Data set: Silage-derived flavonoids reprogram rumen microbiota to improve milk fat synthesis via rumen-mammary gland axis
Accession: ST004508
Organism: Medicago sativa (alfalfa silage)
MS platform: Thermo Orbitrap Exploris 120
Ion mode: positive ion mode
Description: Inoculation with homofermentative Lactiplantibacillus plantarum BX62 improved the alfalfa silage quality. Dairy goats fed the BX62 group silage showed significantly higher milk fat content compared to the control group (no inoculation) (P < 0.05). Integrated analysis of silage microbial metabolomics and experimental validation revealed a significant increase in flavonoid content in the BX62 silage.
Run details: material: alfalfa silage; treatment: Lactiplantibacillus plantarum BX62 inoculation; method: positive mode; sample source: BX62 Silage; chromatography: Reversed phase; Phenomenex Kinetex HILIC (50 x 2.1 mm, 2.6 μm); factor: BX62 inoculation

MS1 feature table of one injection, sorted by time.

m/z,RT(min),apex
233.0787,0.64,1.9e6
302.2073,0.64,1.7e6
219.0763,0.64,1.6e6
398.1417,0.64,1.6e6
217.1045,0.64,1.4e6
158.0814,0.64,3.7e6
394.1979,0.64,3.1e6
230.0820,0.64,2.8e6
178.1223,0.64,2.3e6
180.0631,0.64,2.1e6
332.1818,0.64,1.7e6
196.0369,0.64,1.6e6
320.1105,0.64,1.4e6
246.0560,0.64,1.4e6
234.1347,0.64,1.3e6
223.1077,0.65,2.4e6
356.1343,0.65,1.6e6
363.2142,0.65,1.5e6
150.0772,0.65,1.2e6
191.0735,0.66,1.7e6
81.0335,0.66,4.4e6
217.0684,0.66,4.0e6
100.0756,0.66,3.6e6
267.1340,0.66,3.5e6
200.0917,0.66,2.2e6
216.1233,0.66,2.1e6
187.0367,0.66,1.3e6
229.1186,0.67,4.8e6
251.1011,0.67,2.1e6
158.9964,0.67,1.8e6
158.0467,0.67,2.5e6
342.1187,0.68,8.0e6
184.0819,0.68,5.5e6
124.0244,0.68,3.0e6
189.0072,0.68,3.0e6
388.1963,0.68,2.4e6
170.0125,0.68,1.3e6
143.0554,0.68,1.3e6
97.9913,0.69,4.3e6
135.0840,0.69,2.9e6
223.1178,0.69,2.8e6
219.0541,0.69,1.2e6
277.1050,0.69,5.2e6
203.1131,0.69,2.3e6
457.1723,0.69,2.1e6
279.1343,0.69,1.8e6
91.0359,0.69,1.7e6
230.0702,0.69,1.7e6
103.1229,0.70,9.5e6
134.0448,0.70,5.4e6
159.0328,0.70,4.4e6
200.0594,0.70,2.1e6
179.1285,0.70,1.3e6
109.0284,0.71,3.6e6
304.1506,0.71,3.2e6
216.0866,0.71,1.6e6
198.0762,0.71,1.3e6
150.0495,0.72,1.5e6
242.1001,0.72,4.5e6
293.1135,0.72,1.6e6
120.0388,0.73,1.8e6
217.0385,0.74,5.5e6
263.1392,0.74,5.5e6
201.0609,0.74,2.9e6
108.5308,0.74,2.5e6
101.0597,0.74,2.2e6
99.5254,0.74,1.9e6
132.1067,0.74,1.3e6
281.0994,0.75,1.6e6
131.0704,0.76,3.3e6
265.1548,0.77,1.9e6
212.0232,0.77,1.3e6
171.0628,0.78,4.4e6
155.0315,0.78,2.8e6
115.5205,0.78,2.3e6
106.5151,0.78,1.9e6
227.9956,0.78,1.5e6
127.0285,0.78,1.4e6
190.1075,0.78,1.3e6
115.0390,0.78,4.3e6
192.0693,0.78,2.6e6
214.0509,0.78,2.1e6
85.0760,0.78,2.0e6
87.0916,0.78,1.6e6
456.2137,0.78,1.4e6
160.0969,0.80,1.8e6
199.0578,0.80,3.3e6
131.5230,0.80,1.3e6
159.0653,0.81,3.0e6
381.1297,0.81,1.8e6
250.0747,0.82,1.3e6
245.1861,0.83,2.8e6
249.9798,0.83,1.5e6
149.0415,0.83,1.3e6
240.0843,0.84,8.6e6
200.0919,0.84,2.7e6
256.0584,0.84,1.6e6
307.0928,0.84,1.7e6
72.0808,0.86,9.5e6
80.0495,0.86,7.2e6
